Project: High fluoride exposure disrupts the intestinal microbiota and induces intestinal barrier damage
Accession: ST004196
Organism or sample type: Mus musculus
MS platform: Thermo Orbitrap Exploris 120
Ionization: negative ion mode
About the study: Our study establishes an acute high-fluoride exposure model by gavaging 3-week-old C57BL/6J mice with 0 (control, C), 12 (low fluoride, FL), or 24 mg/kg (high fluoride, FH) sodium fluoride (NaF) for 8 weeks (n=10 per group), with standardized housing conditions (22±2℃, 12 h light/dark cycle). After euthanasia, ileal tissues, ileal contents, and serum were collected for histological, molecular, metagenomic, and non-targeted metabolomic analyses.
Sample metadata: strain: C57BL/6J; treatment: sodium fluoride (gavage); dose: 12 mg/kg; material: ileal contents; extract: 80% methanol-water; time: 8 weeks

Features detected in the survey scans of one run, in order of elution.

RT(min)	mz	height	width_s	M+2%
6.42	570.1741	1.4e6	2	43
6.42	470.2488	1.3e6	2	45
6.42	526.2257	1.3e6	2	14
6.42	352.2846	8.6e5	3	-
6.42	462.2770	5.9e5	2	-
6.42	497.2681	4.8e5	2	-
6.42	552.2079	4.1e5	3	-
6.43	580.2031	4.3e5	2	26
6.43	382.2951	3.0e6	3	4
6.43	117.9284	3.0e6	3	-
6.43	376.2847	8.7e5	2	-
6.44	621.4360	2.2e6	7	11
6.44	482.2205	1.0e6	2	7
6.44	297.2428	9.7e5	2	-
6.44	611.4072	7.1e5	7	-
6.44	377.1414	2.3e6	4	-
6.45	390.3002	4.9e5	2	-
6.46	546.1742	1.7e6	2	37
6.46	528.2080	6.0e5	3	-
6.46	446.2490	2.6e6	3	39
6.46	451.2720	8.0e5	4	-
6.46	478.2597	6.9e5	2	-
6.46	305.1967	6.9e5	2	-
6.46	497.2763	6.9e5	3	-
6.46	821.5524	6.7e5	2	25
6.46	508.2034	4.5e5	3	-
6.46	529.1716	4.5e5	2	51
6.47	195.8104	2.7e6	11	-
6.47	473.2665	8.6e5	2	-
6.47	353.1730	8.1e5	2	30
6.47	317.1966	5.9e5	2	-
6.47	556.2029	4.9e5	3	34
6.47	417.1216	4.8e5	2	-
6.47	571.1140	5.4e5	2	106
6.49	117.9284	2.9e6	2	-
6.49	455.3154	3.8e5	2	-
6.49	100.9292	5.2e5	8	-
6.49	307.2038	3.8e5	3	-
6.50	371.1521	1.8e6	3	5
6.50	339.2141	6.6e5	3	-
6.50	623.4150	6.0e5	3	-
6.51	502.2255	2.6e6	2	8
6.51	438.2770	1.4e6	3	27
6.51	374.2457	5.2e5	2	28
6.51	438.1943	1.0e6	3	-
6.52	473.3263	1.5e6	3	-
6.52	285.2428	1.9e6	3	-
6.52	510.2769	1.3e6	2	37
6.52	564.3432	4.7e5	2	-
6.52	537.2961	3.8e5	2	-
6.52	542.2878	4.6e5	2	-
6.53	467.3317	6.3e5	10	-
6.53	201.8016	4.4e5	11	-
6.53	369.3363	5.4e5	12	-
6.54	400.2848	2.2e6	3	-
6.55	466.3292	2.7e6	8	-
6.55	326.2693	8.9e5	3	-
6.55	100.9288	6.9e5	1	-
6.55	441.2968	4.4e5	2	-
6.55	446.1311	1.8e6	3	-
6.55	112.9853	1.7e6	23	-
6.55	467.2821	1.2e6	2	-
6.55	494.3223	1.1e6	4	-
6.55	500.2101	9.7e5	3	-
6.55	661.4674	6.2e5	7	-
6.55	738.3940	6.1e5	3	24
6.55	806.5987	4.6e5	5	-
6.55	862.6598	3.8e5	19	-
6.56	414.2770	2.9e6	2	27
6.56	488.0735	1.5e6	3	83
6.56	819.6235	7.3e5	1	-
6.56	757.6080	6.3e5	1	-
6.56	714.5066	5.8e5	4	-
6.56	165.0189	5.5e5	3	-
6.56	434.2724	5.3e5	2	-
6.56	446.2882	5.1e5	2	-
6.56	413.3626	5.0e5	3	-
6.56	475.1626	4.7e5	4	-
6.56	476.2318	4.5e5	2	-
6.56	371.3156	4.2e5	4	-
6.56	757.3970	4.1e5	3	-
6.56	508.3037	3.9e5	2	-
6.56	492.0671	3.7e5	3	-
6.56	476.2924	2.4e6	2	31
6.56	363.2085	6.8e5	2	30
6.56	448.1278	5.7e5	3	-
6.56	655.4715	4.9e5	2	-
6.56	558.2519	4.5e5	2	-
6.56	395.2196	3.8e5	3	-
6.57	102.9318	3.2e6	4	-
6.57	447.1336	5.5e5	3	-
6.57	412.3059	4.8e5	2	-
6.57	138.8898	3.8e5	11	-
6.57	514.1653	3.8e5	3	-
6.57	603.3528	6.6e5	3	-
6.57	466.2256	4.0e5	2	-
6.58	366.3003	1.5e6	3	-
6.60	234.8193	7.4e5	16	-
6.60	611.1415	4.6e5	3	-
6.61	513.2902	7.3e5	10	-
